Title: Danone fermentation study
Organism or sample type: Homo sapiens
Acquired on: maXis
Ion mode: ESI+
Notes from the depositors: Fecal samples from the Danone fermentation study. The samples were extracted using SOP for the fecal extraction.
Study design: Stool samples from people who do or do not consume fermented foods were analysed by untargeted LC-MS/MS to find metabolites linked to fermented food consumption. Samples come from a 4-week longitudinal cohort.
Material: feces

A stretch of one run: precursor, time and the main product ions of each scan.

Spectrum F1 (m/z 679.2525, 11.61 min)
163.0770;8%
337.1049;36%
338.1055;14%
365.1370;100%
366.1352;29%
366.2770;10%
467.6844;9%
472.7522;10%
532.2980;10%
611.2723;11%

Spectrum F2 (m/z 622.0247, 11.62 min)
227.9289;6%
243.9749;6%
245.9347;11%
250.9208;10%
329.9602;12%
351.9311;8%
404.8114;7%
449.7206;7%
573.4413;8%
622.0293;100%

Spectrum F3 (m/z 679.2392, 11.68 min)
163.0715;8%
324.8197;8%
337.1040;56%
338.1168;16%
338.9521;7%
365.0750;8%
365.1338;100%
366.1396;32%
436.7648;7%
565.2064;8%

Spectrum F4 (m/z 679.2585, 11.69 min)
337.1061;57%
338.1121;10%
365.0566;7%
365.1342;100%
366.1406;26%
442.7127;7%
526.9657;7%
597.9694;6%
627.7665;7%
642.2747;6%

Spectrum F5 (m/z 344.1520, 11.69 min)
105.0322;25%
163.0269;3%
163.0744;100%
164.0755;14%
165.0814;3%
232.9264;3%
234.9658;3%
250.9902;3%
301.8754;4%
324.3867;3%

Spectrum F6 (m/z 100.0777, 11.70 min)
88.0051;56%
96.0097;39%
100.0751;100%

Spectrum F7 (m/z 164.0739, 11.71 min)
95.0495;5%
105.0326;100%
118.9553;6%
124.0795;8%
131.9753;5%
139.9836;13%
140.9835;7%
164.0777;11%

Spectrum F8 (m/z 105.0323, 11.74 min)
77.0394;14%
95.0491;20%
99.0044;7%
105.0326;100%

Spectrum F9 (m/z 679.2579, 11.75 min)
258.9633;8%
337.1049;71%
338.0973;7%
344.8175;8%
365.1363;100%
366.1300;16%
391.6656;7%
460.2100;7%
584.7301;12%
632.6817;10%

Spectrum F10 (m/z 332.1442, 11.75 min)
105.0326;11%
149.0600;100%
150.0391;1%
150.0646;13%
165.0559;1%
187.8868;2%
188.9269;2%
261.8918;1%
285.8470;2%
318.8883;1%

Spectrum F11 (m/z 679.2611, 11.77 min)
163.0766;7%
261.8593;8%
274.9893;9%
322.3436;7%
337.1025;65%
338.1064;17%
365.1362;100%
366.1323;36%
498.9933;7%
607.7684;7%

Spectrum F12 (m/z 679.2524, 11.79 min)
105.0347;10%
259.0341;6%
337.1031;54%
338.1100;17%
365.1353;100%
366.1390;29%
367.1369;8%
467.0085;6%
607.5335;6%
634.2081;7%
